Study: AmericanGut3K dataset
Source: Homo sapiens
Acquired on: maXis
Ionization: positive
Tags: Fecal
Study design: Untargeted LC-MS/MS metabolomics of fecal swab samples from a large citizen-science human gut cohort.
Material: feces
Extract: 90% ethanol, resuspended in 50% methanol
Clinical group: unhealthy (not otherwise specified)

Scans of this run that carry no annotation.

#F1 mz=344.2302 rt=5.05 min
(121.0636 1.00)
(122.0682 0.11)
(135.0807 0.07)
(135.1145 0.34)
(147.0796 0.11)
(161.0926 0.13)
(163.1450 0.14)
(173.0953 0.15)
(191.1406 0.07)
(217.1591 0.07)
(267.1722 0.09)
(269.1874 0.53)
(270.1917 0.10)
(297.2215 0.25)
(307.2086 0.08)
(325.2166 0.32)
(326.2183 0.07)
(344.2318 0.16)

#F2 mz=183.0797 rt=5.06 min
(81.0665 0.12)
(95.0793 0.05)
(101.9502 0.07)
(105.0327 0.27)
(106.0324 0.04)
(113.0733 0.04)
(122.1024 0.05)
(123.1187 0.05)
(126.0926 0.05)
(141.9524 0.05)
(146.9954 0.08)
(159.9627 0.05)
(183.0771 1.00)

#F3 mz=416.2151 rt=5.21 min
(119.0844 1.00)
(120.0878 0.12)
(135.0795 0.12)
(416.2195 0.06)

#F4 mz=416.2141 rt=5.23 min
(119.0846 1.00)
(120.0877 0.13)
(135.0788 0.14)
(281.1366 0.05)
(396.3171 0.06)

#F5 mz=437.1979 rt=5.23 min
(81.0335 0.04)
(118.0434 0.03)
(119.0885 0.09)
(209.1278 0.04)
(213.2002 0.03)
(221.9275 0.03)
(244.9798 0.05)
(295.8815 0.03)
(303.1183 0.03)
(321.1621 0.03)
(357.1464 0.06)
(391.1391 0.09)
(394.1354 0.03)
(412.1237 0.05)
(422.1236 0.03)
(428.1432 0.03)
(435.2661 0.14)
(437.1924 1.00)

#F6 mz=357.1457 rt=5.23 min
(95.0830 0.07)
(106.0795 0.10)
(136.9292 0.08)
(151.1451 0.08)
(156.0759 0.06)
(156.1000 0.08)
(158.1219 0.06)
(171.1150 0.08)
(227.0589 0.06)
(235.0910 0.07)
(260.2493 0.10)
(262.1513 0.05)
(295.1745 0.07)
(313.1962 0.06)
(315.1779 0.07)
(337.0741 0.10)
(355.1311 0.07)
(357.1483 1.00)

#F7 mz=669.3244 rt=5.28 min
(80.0538 0.07)
(89.0603 0.08)
(146.0944 0.06)
(206.1259 0.06)
(230.1519 0.05)
(289.1134 0.07)
(307.2285 0.05)
(321.1436 0.07)
(333.2043 0.06)
(336.1602 0.06)
(343.1322 0.07)
(345.1681 0.07)
(357.1461 1.00)
(358.1490 0.21)
(359.1543 0.07)
(416.2867 0.06)
(427.2874 0.06)
(667.3100 0.08)

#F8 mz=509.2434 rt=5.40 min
(85.1027 0.52)
(90.0567 0.54)
(97.0611 0.54)
(135.1117 0.98)
(153.0608 0.57)
(185.0697 0.52)
(247.1705 0.61)
(276.1537 0.64)
(288.7008 0.51)
(299.1660 0.56)
(329.1708 1.00)
(337.2937 0.61)
(369.2454 0.52)
(389.1850 0.56)
(449.2115 0.61)
(451.2462 0.77)
(462.1780 0.71)
(507.2936 0.74)

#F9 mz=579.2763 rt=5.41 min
(87.0417 0.27)
(112.1095 0.12)
(117.0673 0.12)
(121.0989 0.12)
(131.0776 0.11)
(133.0990 0.17)
(169.1145 0.11)
(199.1300 0.16)
(264.1998 0.10)
(267.1933 0.13)
(271.1884 0.11)
(459.2424 0.14)
(461.2548 0.11)
(519.2403 0.27)
(538.0259 0.11)
(577.2584 0.18)
(577.3976 0.24)
(579.2809 1.00)

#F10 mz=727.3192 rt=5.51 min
(137.0935 0.09)
(190.1180 0.08)
(197.1316 0.08)
(225.1635 0.08)
(285.1857 0.12)
(286.1922 0.07)
(413.8980 0.09)
(605.2954 0.16)
(606.2811 0.08)
(608.2810 0.10)
(665.3126 0.12)
(666.3169 0.26)
(667.3098 0.21)
(668.2886 0.16)
(724.3604 0.08)
(725.3423 0.82)
(725.4125 0.23)
(727.3208 1.00)

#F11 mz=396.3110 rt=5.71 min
(118.0471 0.23)
(119.0487 0.08)
(121.0293 0.07)
(128.1060 0.05)
(142.0821 0.08)
(163.1127 0.06)
(221.1536 0.07)
(237.1849 0.06)
(246.0859 0.07)
(275.2409 0.08)
(296.2542 0.09)
(317.2530 0.06)
(320.2679 0.06)
(336.2980 0.05)
(356.7915 0.07)
(364.0638 0.07)
(366.6740 0.09)
(396.3069 1.00)

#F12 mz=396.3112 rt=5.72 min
(85.0972 0.16)
(118.0457 0.31)
(150.0966 0.09)
(172.1187 0.12)
(179.1751 0.10)
(184.0973 0.08)
(189.1651 0.08)
(198.1021 0.09)
(239.1454 0.08)
(281.1397 0.07)
(287.2571 0.06)
(317.2681 0.17)
(339.2700 0.08)
(360.2930 0.08)
(363.2884 0.07)
(379.3065 0.27)
(382.3221 0.09)
(396.3080 1.00)
